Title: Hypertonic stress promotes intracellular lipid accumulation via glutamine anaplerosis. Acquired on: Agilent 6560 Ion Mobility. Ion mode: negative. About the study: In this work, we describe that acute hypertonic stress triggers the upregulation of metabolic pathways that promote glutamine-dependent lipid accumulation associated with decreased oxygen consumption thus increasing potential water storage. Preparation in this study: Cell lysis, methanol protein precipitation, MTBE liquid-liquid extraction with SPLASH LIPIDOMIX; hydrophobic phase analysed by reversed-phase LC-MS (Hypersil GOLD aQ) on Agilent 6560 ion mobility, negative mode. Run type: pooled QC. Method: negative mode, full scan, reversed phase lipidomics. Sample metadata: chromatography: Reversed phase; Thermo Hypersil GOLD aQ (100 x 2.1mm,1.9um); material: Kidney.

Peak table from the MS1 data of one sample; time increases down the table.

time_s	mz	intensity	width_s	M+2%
22	289.007	7.6e3	25	-
31	241.009	8.3e3	9	-
33	391.004	8.4e3	43	-
37	381.337	1.0e4	17	-
38	254.991	7.6e3	16	-
54	994.935	8.0e3	23	-
56	289.006	8.5e3	40	-
58	192.990	7.8e3	39	-
59	286.998	8.8e3	41	-
63	357.003	7.8e3	12	-
63	317.005	7.7e3	10	-
66	181.991	2.2e4	7	-
66	110.025	1.8e4	7	-
66	334.076	1.7e4	6	-
66	319.065	1.5e4	6	-
66	151.050	1.3e4	8	-
66	350.071	1.1e4	6	-
66	311.048	1.0e4	7	-
66	335.062	7.9e3	5	-
67	200.056	1.8e4	7	-
67	232.058	1.3e4	6	-
67	133.015	1.2e4	8	-
67	271.071	1.0e4	6	-
67	248.054	9.7e3	5	-
68	125.035	1.9e4	7	-
68	130.087	1.6e4	6	-
68	164.038	1.5e4	6	-
68	491.159	1.4e4	6	-
68	111.020	1.0e4	7	-
68	341.115	8.7e3	6	-
68	383.166	7.8e3	10	-
69	172.121	1.4e4	7	-
69	189.057	1.1e4	8	-
69	214.048	9.3e3	8	-
69	355.094	8.4e3	4	-
70	147.045	1.9e4	7	-
70	200.129	1.0e4	7	-
70	357.107	9.7e3	4	-
70	186.113	9.2e3	8	-
71	339.100	1.5e4	8	-
71	203.034	1.1e4	5	-
71	202.040	8.3e3	4	-
72	214.145	2.4e4	7	-
72	165.021	1.0e4	14	-
72	125.097	8.7e3	7	-
72	173.082	8.0e3	11	-
72	215.091	7.8e3	15	-
73	187.042	2.0e4	7	-
73	227.092	1.2e4	7	-
73	171.102	8.6e3	14	-
74	211.097	1.6e4	9	-
74	167.107	1.6e4	10	-
76	313.165	1.3e4	8	-
76	201.113	8.6e3	10	-
77	215.129	9.4e3	14	-
78	177.055	1.0e4	12	-
79	195.138	2.2e4	8	-
79	369.227	1.7e4	10	-
79	239.128	1.5e4	8	-
79	341.161	1.4e4	10	-
79	269.002	8.4e3	33	-
79	279.160	8.4e3	13	-
80	226.996	1.2e4	33	-
81	259.001	1.2e4	35	-
81	276.995	9.0e3	33	-
81	339.006	8.9e3	31	-
81	373.187	7.8e3	13	-
82	497.167	8.4e3	12	-
83	373.010	1.0e4	30	-
83	281.000	9.3e3	27	-
83	162.983	7.8e3	41	-
83	242.988	7.7e3	24	-
84	295.155	1.2e4	9	-
84	323.010	1.1e4	34	-
84	420.250	1.1e4	9	-
84	270.207	1.1e4	7	-
84	241.008	9.8e3	36	-
84	271.205	9.3e3	5	-
85	209.154	1.5e4	9	-
85	341.004	1.0e4	31	-
85	176.998	8.7e3	35	-
86	308.999	1.1e4	31	-
86	243.161	9.3e3	10	-
86	193.087	9.2e3	7	-
86	319.002	8.8e3	29	-
86	257.003	8.6e3	31	-
86	357.004	8.3e3	20	-
86	286.999	8.1e3	27	-
86	433.013	8.0e3	31	-
87	315.138	1.6e4	7	-
87	204.990	9.1e3	38	-
88	351.217	9.0e3	16	-
89	391.005	8.8e3	32	-
89	369.003	8.5e3	21	-
89	236.997	8.0e3	34	-
89	387.018	8.0e3	21	-
89	192.990	7.7e3	37	-
90	207.139	1.8e4	7	-
90	291.006	1.3e4	33	-
90	235.170	1.2e4	7	-
